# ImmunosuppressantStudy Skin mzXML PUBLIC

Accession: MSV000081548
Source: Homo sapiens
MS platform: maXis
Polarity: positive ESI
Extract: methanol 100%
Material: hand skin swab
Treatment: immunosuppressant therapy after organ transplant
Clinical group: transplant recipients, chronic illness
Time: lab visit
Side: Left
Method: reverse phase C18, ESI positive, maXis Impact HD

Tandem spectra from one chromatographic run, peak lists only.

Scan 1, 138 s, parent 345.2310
89.0596 25
110.0366 15
125.0588 34
133.0860 30
139.0377 9
153.0538 88
154.0621 42
170.0581 13
185.0809 100
186.0864 15
209.0905 7
211.0736 21
293.1237 7
327.2005 8

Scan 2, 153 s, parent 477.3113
89.0589 59
97.0280 74
115.0397 100
133.0854 92
137.0596 52
149.0580 65
181.0491 94
205.0619 47
233.0766 65
251.1217 48
267.1603 64
287.2180 51
297.1497 51
459.2853 51

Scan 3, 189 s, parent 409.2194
89.0578 15
117.0692 13
123.0828 24
124.0858 11
157.0985 13
177.0946 13
196.0722 12
207.1384 20
225.1118 16
257.0464 14
278.1499 12
391.2118 22
407.2037 25
409.2204 100

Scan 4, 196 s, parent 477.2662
211.0762 8
213.0897 3
223.0752 6
237.0903 9
251.1066 3
261.1291 4
264.1277 3
265.1332 3
267.1555 7
279.1377 10
280.1425 4
297.1490 7
435.2231 13
477.2663 100

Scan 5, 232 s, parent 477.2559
125.0937 13
151.0728 13
189.1203 11
191.1087 11
217.1424 11
227.1329 15
233.1511 15
243.1338 12
249.1473 17
251.1245 11
251.1619 100
252.1637 17
336.1520 11
475.2651 11

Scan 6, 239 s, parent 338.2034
81.0674 31
95.0466 36
97.0620 34
105.0339 31
107.0833 51
109.0641 33
133.0990 31
135.0781 35
149.0984 35
177.0925 32
249.1462 47
310.0898 35
319.1924 70
338.2013 100

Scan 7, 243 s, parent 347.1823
85.0674 64
100.0472 53
119.0870 54
125.0605 64
128.1146 52
139.0062 51
143.1097 53
145.1013 64
149.0991 68
151.1122 68
163.1145 100
207.1316 64
245.0667 59
347.1837 94

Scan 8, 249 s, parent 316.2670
81.0699 3
137.1318 3
155.1418 21
156.1491 3
167.1032 3
212.2014 100
213.2022 16

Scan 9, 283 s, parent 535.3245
109.0662 13
165.0904 16
184.0717 59
191.1002 24
209.1114 13
227.1240 17
228.0963 14
291.1535 16
393.2247 25
419.2422 52
435.2695 13
477.2836 31
533.3062 68
535.3218 100

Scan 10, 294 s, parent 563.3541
109.0654 12
137.0597 13
173.0908 10
175.1114 11
195.1009 11
209.0770 10
319.1883 13
347.1725 10
379.2043 12
445.2542 11
447.2784 15
463.2571 10
561.3406 68
563.3558 100

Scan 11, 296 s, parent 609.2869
125.0951 11
127.0764 12
165.0894 15
171.1047 18
184.0714 11
207.0642 14
209.0806 21
211.0919 18
227.1259 26
421.1802 15
423.1970 15
607.3341 17
607.3790 15
609.2875 100

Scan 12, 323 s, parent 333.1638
105.0324 40
106.0373 7
149.0591 100
150.0609 10

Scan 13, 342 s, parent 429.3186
131.0854 3
139.0720 4
193.1138 3
249.2327 3
251.0942 3
277.2123 4
313.2043 7
317.1855 4
331.2140 11
349.2294 5
371.2068 3
393.1514 6
411.1735 5
429.3178 100

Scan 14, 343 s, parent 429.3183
107.0869 3
108.0887 3
125.0973 3
137.1086 3
261.1718 4
262.1765 3
279.1920 4
286.0820 3
305.1989 4
313.2010 3
331.2164 11
393.1584 5
411.1741 8
429.3181 100

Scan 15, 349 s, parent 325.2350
91.0523 57
95.0862 67
107.0889 57
121.1005 100
137.0666 57
147.0820 60
150.0018 62
151.0794 84
152.0650 59
153.0677 84
155.1427 86
179.0925 72
233.0346 76
252.0544 66

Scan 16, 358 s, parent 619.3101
133.0836 3
177.1089 3
227.1279 3
233.1875 3
277.2120 3
309.2791 3
331.9552 3
455.9889 5
477.9883 6
499.3598 10
540.0081 12
558.0168 7
617.3682 4
619.3085 100

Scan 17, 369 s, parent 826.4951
97.1012 4
133.0846 17
175.0960 4
177.1117 9
213.2237 5
221.1450 4
227.2002 100
255.2338 13
257.2473 6
439.2731 4
715.5274 5
732.5448 25
733.5443 7
826.4897 6

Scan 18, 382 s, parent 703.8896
89.0588 29
119.0521 37
133.0859 100
145.0663 13
147.0470 29
163.0776 33
177.1121 58
189.0936 15
207.1039 31
221.1383 19
223.0630 24
225.0428 19
251.1321 17
701.3366 18

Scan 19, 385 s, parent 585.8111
89.0593 45
119.0523 58
133.0856 100
145.0672 39
147.0453 82
163.0792 26
177.1110 30
189.0930 34
207.1047 74
223.0623 26
225.0407 62
227.0425 25
251.1309 24
501.3715 32

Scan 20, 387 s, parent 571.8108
89.0584 21
119.0526 34
133.0849 100
147.0465 38
163.0783 22
167.0549 17
177.1131 36
207.1063 33
221.1375 16
223.0663 31
225.0410 34
299.0614 24
331.1779 17
569.2627 19

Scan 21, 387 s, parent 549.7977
89.0583 56
103.0211 27
119.0520 64
133.0855 100
134.0887 31
145.0676 30
147.0461 71
163.0758 27
177.1114 39
207.1035 55
223.0646 46
225.0436 53
251.1282 32
547.3540 52

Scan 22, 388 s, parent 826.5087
89.0586 10
137.1344 10
155.1057 9
177.1149 12
184.0750 11
227.1296 15
309.2034 9
311.2834 9
325.2778 12
402.3566 11
421.2520 10
427.2080 17
823.4459 100
824.4506 49

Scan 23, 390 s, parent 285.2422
77.0376 53
93.0694 50
107.0821 55
109.1018 48
117.0693 59
121.1399 47
124.1170 52
129.0731 55
140.1214 47
212.9569 50
245.1126 53
265.1470 73
268.2984 100
283.2596 50

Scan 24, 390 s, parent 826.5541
149.0960 10
177.1053 9
184.0758 15
227.1257 17
309.2826 12
332.3304 13
397.2228 9
409.1838 9
427.2049 12
515.2569 9
823.4453 100
824.3430 10
824.4496 80
826.5519 15

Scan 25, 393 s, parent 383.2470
83.0463 11
83.0826 11
106.0754 13
188.1893 11
229.1019 11
251.0787 11
263.0919 11
283.2621 35
297.2743 17
310.3089 24
324.3274 100
325.3334 44
327.0762 22
369.1208 22

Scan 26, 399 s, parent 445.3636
283.2635 3
443.3332 100

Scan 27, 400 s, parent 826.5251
133.0818 23
177.1051 15
227.1297 27
229.1413 21
270.3121 15
275.1969 18
283.2627 25
299.0620 24
311.2961 15
313.2762 25
355.0674 31
529.2740 25
823.4421 100
824.4484 93

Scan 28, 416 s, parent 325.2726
105.0707 8
107.0872 8
109.1036 8
127.0202 8
133.0950 9
161.1294 8
184.2047 25
186.2211 100
187.2245 19
197.1838 8
230.0584 8
267.1529 8
279.2654 8
307.2699 9

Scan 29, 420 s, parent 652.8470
89.0589 71
119.0518 65
133.0856 100
145.0674 25
147.0471 69
159.1015 18
163.0779 44
167.0549 27
177.1127 51
189.0940 19
207.1044 55
251.1304 28
299.0622 58
300.0629 17

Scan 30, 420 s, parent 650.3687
89.0588 62
119.0521 76
133.0859 100
145.0681 20
147.0472 77
163.0786 46
167.0549 29
177.1117 49
189.0939 23
195.0495 20
207.1046 66
251.1303 36
299.0612 84
300.0636 21

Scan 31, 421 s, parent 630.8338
89.0583 67
119.0517 78
133.0854 100
145.0671 22
147.0470 68
163.0784 48
167.0553 38
177.1125 47
189.0936 25
207.1052 56
251.1303 30
281.0520 17
299.0623 67
300.0624 19

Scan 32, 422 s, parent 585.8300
89.0590 46
119.0514 100
133.0853 89
145.0671 29
147.0469 91
163.0769 50
167.0547 27
177.1112 31
189.0939 30
207.1033 70
251.1293 22
281.0506 20
299.0609 87
300.0613 19

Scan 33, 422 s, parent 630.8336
89.0590 74
119.0517 100
133.0853 94
147.0462 94
163.0774 42
167.0556 33
177.1111 36
189.0932 25
195.0513 22
207.1038 50
251.1316 23
283.2617 44
299.0611 77
300.0627 30

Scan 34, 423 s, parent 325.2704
107.0846 7
109.1006 7
121.0995 6
135.1152 7
137.1366 7
177.1684 8
181.1212 7
181.1480 6
184.2087 15
186.2226 100
187.2250 16
189.1603 7
201.0871 8
266.1090 6

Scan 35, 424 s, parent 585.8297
89.0595 60
119.0518 100
133.0852 100
147.0464 97
163.0786 48
167.0549 36
177.1114 45
195.0491 36
207.1051 90
225.0426 39
251.1326 34
281.0509 29
283.2619 36
299.0628 84

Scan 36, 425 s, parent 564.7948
89.0590 50
119.0517 100
121.0324 21
133.0860 98
145.0692 28
147.0476 45
163.0775 27
165.0589 22
167.0566 26
195.0515 27
227.2009 45
283.2627 24
299.0629 56
485.3832 41

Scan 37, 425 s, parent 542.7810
89.0584 96
119.0514 79
133.0860 100
145.0681 37
147.0456 95
163.0783 41
167.0544 49
177.1098 29
207.1050 82
225.0430 48
251.1283 30
281.0531 46
283.2617 28
299.0607 90

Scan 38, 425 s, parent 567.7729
89.0589 16
147.0473 13
177.1122 9
185.1174 8
215.1278 12
227.2010 49
269.2477 82
270.2541 12
283.2644 8
299.0607 8
485.3788 20
486.3836 8
565.3537 10
567.7722 100

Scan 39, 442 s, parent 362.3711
90.9046 5
91.0540 100
92.0578 9
95.0832 5
136.1130 4
232.0769 6
237.1458 3
245.1573 4
268.3003 63
269.2606 5
269.3047 21
360.3641 43
362.3706 9

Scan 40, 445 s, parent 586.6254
89.0580 56
119.0514 23
133.0861 100
144.0759 12
145.0683 13
167.0560 14
176.0965 12
177.1110 50
283.1762 19
283.2630 28
284.2638 27
391.1956 12
479.2440 17
586.6241 38

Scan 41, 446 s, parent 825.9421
89.0596 7
119.0523 7
133.0860 17
144.0759 4
147.0471 7
163.0781 5
166.0905 4
177.1118 9
207.1043 7
221.1385 4
251.1307 5
824.4116 100

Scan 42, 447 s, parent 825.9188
89.0589 6
119.0521 7
133.0857 16
144.0756 5
147.0467 5
166.0892 4
177.1120 7
188.1024 3
207.1045 6
221.1389 3
251.1303 3
824.4125 100
825.9137 45

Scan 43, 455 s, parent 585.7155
89.0585 3
133.0850 7
135.0805 4
161.0950 3
189.1165 3
239.2308 3
283.1835 4
283.2635 100
284.2661 45
285.2683 10
311.2939 28
312.3032 5
569.5279 3
583.3477 4

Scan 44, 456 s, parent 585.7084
87.0471 3
89.0584 4
95.0852 3
125.1029 3
133.0842 10
145.1036 4
265.1892 3
283.2625 100
284.2663 36
285.2719 5
311.2943 19
312.3025 3
331.1737 5
569.5521 3

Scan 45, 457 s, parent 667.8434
89.0585 38
119.0518 53
133.0856 65
147.0475 37
163.0771 26
167.0555 20
177.1119 19
184.0728 77
207.1050 20
251.1313 15
283.2630 100
284.2667 20
355.0675 28
356.0728 17

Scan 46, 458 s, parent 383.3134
91.0543 3
91.0847 2
142.9431 1
147.1136 1
183.0479 1
201.1568 1
270.3186 1
296.3302 9
323.3367 2
324.3287 1
354.2020 1
374.9420 1
381.2951 2
383.3132 100

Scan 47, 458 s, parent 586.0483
89.0572 15
119.0520 27
133.0852 20
147.0479 26
163.0784 17
207.1031 13
283.2631 100
284.2665 61
311.2949 17
427.3551 14
582.7697 51
583.2676 85
583.7696 29
584.2666 31

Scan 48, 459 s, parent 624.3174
89.0587 29
119.0516 33
133.0853 31
147.0469 21
163.0795 14
167.0554 18
207.1053 13
283.2631 100
284.2668 19
297.2798 11
299.0637 11
477.9927 9
540.0056 12
622.0287 92

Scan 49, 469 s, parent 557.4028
89.0593 2
133.0878 2
177.1138 2
311.2943 45
312.2975 11
313.2971 2
557.4021 100

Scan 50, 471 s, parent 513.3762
93.0690 2
133.0866 3
139.1105 2
177.1118 2
203.1296 4
241.1478 2
243.1189 2
259.1556 2
309.2791 2
311.2939 50
312.2995 12
415.2800 2
511.3615 6
513.3760 100

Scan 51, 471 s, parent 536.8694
89.0591 4
133.0878 8
177.1106 5
283.2620 8
297.2796 6
311.2945 100
312.2987 26
313.3036 4
377.2153 5
378.2165 3
421.2467 3

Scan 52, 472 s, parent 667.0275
89.0592 33
119.0524 16
133.0851 100
134.0897 14
144.0755 18
177.1118 76
184.0737 22
188.1033 18
207.1026 12
221.1397 34
283.1759 19
283.2644 18
569.3190 14
665.4248 36

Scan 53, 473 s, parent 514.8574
109.0994 8
121.1032 6
135.0798 5
203.1769 7
213.1577 5
227.2087 7
241.1455 5
259.1480 5
283.2376 7
311.2931 100
312.2974 21
313.2982 5
512.3557 9
513.3077 6

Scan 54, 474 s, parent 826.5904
133.0858 6
171.1380 14
172.1416 4
227.2001 19
265.1588 4
269.2442 8
309.2802 5
311.2950 100
312.2984 6
813.5962 4
822.3279 4
823.3123 17
823.5554 5
824.3102 16

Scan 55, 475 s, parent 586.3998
109.0608 12
121.0998 12
145.0952 12
151.1506 9
156.1143 10
199.1350 13
227.1914 10
261.1482 19
333.1674 16
335.1853 10
425.3378 11
426.3437 10
584.4005 11
586.4001 100

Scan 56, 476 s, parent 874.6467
133.0854 6
177.1117 3
311.2950 100
312.2981 19
874.6449 6

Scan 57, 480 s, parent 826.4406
89.0592 54
119.0523 58
133.0854 100
145.0688 21
147.0468 43
163.0785 52
167.0546 19
177.1117 46
189.0941 28
207.1048 61
251.1310 34
311.2938 35
359.0279 21
423.3092 32

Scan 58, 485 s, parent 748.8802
89.0590 56
119.0522 53
133.0860 100
144.0771 17
145.0681 18
147.0474 47
163.0787 42
167.0553 16
177.1123 40
189.0943 22
207.1048 52
251.1315 28
355.0707 15
359.0288 20

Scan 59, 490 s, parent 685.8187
89.0594 4
119.0517 10
133.0853 9
147.0462 6
163.0797 4
167.0557 5
177.1128 2
207.1052 3
225.0431 2
227.1275 5
239.0966 3
397.2217 3
483.3683 3
685.8179 100

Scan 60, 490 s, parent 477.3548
93.0605 3
119.0862 4
120.0748 3
121.1021 4
163.1488 4
195.1227 3
213.1663 4
297.2505 4
311.2010 4
311.2945 100
312.2973 18
425.3203 4
475.3354 7
477.3546 32

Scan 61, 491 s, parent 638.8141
89.0595 49
119.0519 100
133.0858 60
145.0687 21
147.0472 69
149.0441 22
163.0778 65
167.0551 52
177.1122 30
207.1049 55
225.0436 25
239.0952 36
251.1307 29
355.0696 24

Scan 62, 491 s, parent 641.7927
119.0520 6
125.0964 4
133.0849 6
147.0474 5
163.0790 4
167.0548 5
189.1121 4
207.1040 6
227.1267 7
313.2733 4
369.2258 4
387.2371 4
483.3657 6
641.7913 100

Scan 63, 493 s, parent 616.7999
89.0601 31
119.0522 100
133.0860 60
145.0681 22
147.0462 86
149.0438 21
163.0780 83
167.0553 69
207.1037 54
239.0956 32
251.1312 33
299.0593 27
355.0674 27
359.0280 25

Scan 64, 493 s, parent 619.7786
119.0514 10
133.0853 13
147.0477 7
149.0416 4
163.0786 4
167.0552 10
207.1048 4
239.0947 4
475.9897 4
477.9876 4
540.0093 11
616.4467 11
617.4462 10
619.7776 100

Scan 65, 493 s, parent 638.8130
89.0595 52
119.0519 99
133.0877 65
147.0468 64
149.0436 31
163.0774 45
167.0556 100
177.1118 43
207.1044 85
225.0450 38
239.0913 39
309.2760 32
311.2944 76
636.4402 32

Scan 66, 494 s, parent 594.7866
89.0615 38
115.0753 32
119.0504 95
133.0856 51
145.0667 29
147.0459 65
149.0452 39
163.0791 58
167.0545 100
207.1038 73
225.0442 29
251.1353 45
311.2897 33
359.0261 36

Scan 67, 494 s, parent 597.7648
89.0589 14
119.0519 8
133.0856 15
147.0500 5
151.1113 5
165.0946 5
167.0571 8
177.1098 6
209.1066 5
309.2760 6
311.2950 28
312.3022 5
356.0785 6
597.7650 100

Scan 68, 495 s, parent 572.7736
89.0588 64
119.0514 100
133.0847 30
145.0660 22
147.0495 77
149.0432 21
163.0763 24
167.0547 76
177.1116 24
207.1053 32
225.0455 27
285.0079 20
299.0667 23
317.1732 60

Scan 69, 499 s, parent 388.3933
91.0537 56
92.0571 5
121.0276 6
134.0017 3
149.0235 94
150.0256 6
167.0357 5
257.2087 4
296.3310 100
297.3335 19
298.3368 3
388.3927 86

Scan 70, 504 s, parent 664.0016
89.0590 28
119.0516 20
133.0855 100
144.0771 24
147.0477 11
166.0898 24
167.0552 17
177.1117 73
188.1032 26
207.1047 11
210.1157 19
221.1383 33
283.1752 21
299.0614 21

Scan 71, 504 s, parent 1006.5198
89.0590 51
115.0749 18
119.0517 34
133.0858 100
147.0463 21
159.1015 34
163.0784 44
177.1120 76
188.1029 20
207.1031 45
231.1406 20
233.1216 19
251.1299 30
1006.5226 28

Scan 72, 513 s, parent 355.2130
146.0691 82
149.1296 85
274.1300 100
311.1875 77

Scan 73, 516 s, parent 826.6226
89.0590 9
119.0506 8
133.0856 25
145.0667 5
147.0471 11
159.1015 7
163.0774 8
177.1114 12
207.1033 12
251.1346 9
299.0620 12
311.2948 100
312.2990 20
355.0718 5

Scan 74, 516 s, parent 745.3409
89.0587 3
119.0520 5
133.0855 5
147.0470 3
149.0450 1
163.0779 3
167.0550 3
177.1128 2
189.0940 1
207.1045 3
239.0948 2
251.1310 2
299.0607 2
745.3409 100

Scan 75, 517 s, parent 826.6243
119.0522 21
133.0858 58
147.0474 28
163.0788 16
177.1119 16
189.0939 25
207.1057 45
251.1290 13
299.0610 25
309.2781 20
311.2935 100
312.2959 45
744.8452 17
823.5624 16

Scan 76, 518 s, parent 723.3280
89.0582 4
119.0517 5
133.0857 4
147.0472 4
149.0442 2
163.0789 3
167.0543 4
177.1111 2
189.0950 2
207.1061 4
239.0956 3
299.0609 2
721.4960 1
723.3274 100

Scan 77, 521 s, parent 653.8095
89.0580 33
119.0521 100
133.0853 52
145.0672 30
147.0467 76
163.0781 47
167.0553 46
177.1111 34
189.0942 20
207.1039 48
239.0952 67
251.1305 21
299.0610 24
311.2930 27

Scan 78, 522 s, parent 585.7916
89.0594 57
119.0524 100
133.0859 45
147.0463 43
163.0788 34
165.0574 55
167.0548 78
207.1044 49
233.1145 52
251.1285 62
283.2638 36
299.0587 79
317.1708 40
583.4466 41

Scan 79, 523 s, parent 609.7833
89.0598 65
119.0518 99
133.0854 95
145.0681 34
147.0497 41
149.0425 30
163.0789 40
167.0563 100
177.1136 26
207.1046 57
239.0960 40
251.1315 35
299.0623 32
311.2939 53

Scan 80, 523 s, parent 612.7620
89.0583 5
119.0522 8
133.0868 5
147.0472 5
154.9841 5
163.0774 5
167.0560 13
189.0918 4
195.1003 4
207.1026 5
293.1736 6
299.0618 5
311.2944 13
612.7603 100

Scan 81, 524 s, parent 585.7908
89.0589 55
119.0516 100
119.0846 39
133.0860 56
147.0511 45
167.0570 97
189.0932 40
225.0458 48
233.1128 43
239.0974 51
301.1392 52
317.1691 54
395.3683 42
583.4371 51

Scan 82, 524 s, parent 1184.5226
89.0590 20
119.0520 37
133.0857 100
147.0470 60
159.1004 24
163.0788 63
177.1118 59
189.0936 21
207.1044 78
233.1194 22
251.1312 63
355.0685 21
557.3354 33
1184.5206 41

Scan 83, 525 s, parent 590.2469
123.1162 12
147.0468 17
163.0758 12
305.1734 25
307.1898 66
308.1878 22
310.3101 18
317.1712 15
333.2039 30
587.4109 28
587.5280 17
588.4298 18
588.6025 12
590.2491 100

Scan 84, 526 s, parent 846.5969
89.0587 3
133.0847 4
177.1117 2
227.1998 12
228.2037 6
229.2029 3
283.2631 6
309.2779 5
310.2788 2
311.2925 3
842.6443 2
844.5778 7
845.0800 9
846.5964 100

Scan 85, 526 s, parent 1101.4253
89.0585 4
119.0518 13
133.0856 18
147.0473 10
163.0782 12
167.0545 3
177.1114 8
207.1039 16
251.1306 6
252.1332 5
355.0676 4
469.2806 6
1098.4657 4
1101.4231 100

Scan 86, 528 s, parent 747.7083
89.0582 35
133.0856 100
144.0760 45
166.0901 52
177.1119 91
188.1019 45
199.0936 14
207.1042 14
210.1151 27
221.1376 32
232.1287 15
283.1742 42
744.8384 15
745.5211 68

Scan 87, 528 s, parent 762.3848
89.0585 23
119.0521 25
133.0856 100
144.0763 21
166.0896 24
177.1128 47
221.1377 28
283.1756 39
309.2785 14
327.2005 25
701.3881 15
758.5428 18
759.5499 34
760.5422 13

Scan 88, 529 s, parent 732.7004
89.0592 33
119.0511 15
133.0854 100
144.0770 40
166.0892 23
175.0961 16
177.1122 86
188.1021 31
210.1159 18
221.1384 39
227.2005 15
239.0939 16
283.1746 37
299.0620 19

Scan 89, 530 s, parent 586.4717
109.1035 32
133.0830 28
161.1293 26
255.2324 24
283.2629 28
315.1530 21
317.1740 47
318.1724 47
319.1927 21
331.2106 22
389.2537 21
411.3563 39
445.4301 21
586.4688 100

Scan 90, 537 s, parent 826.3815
89.0592 9
119.0518 17
133.0861 22
147.0459 12
163.0793 17
177.1119 15
207.1040 12
227.2007 24
239.0977 6
251.1325 11
283.2624 14
299.0614 8
824.3868 7
826.3749 100

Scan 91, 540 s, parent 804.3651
89.0592 3
119.0521 3
133.0860 5
144.0769 1
145.0679 1
147.0475 3
163.0788 2
167.0550 1
177.1126 2
189.0936 1
207.1057 4
239.0950 2
251.1307 1
804.3655 100
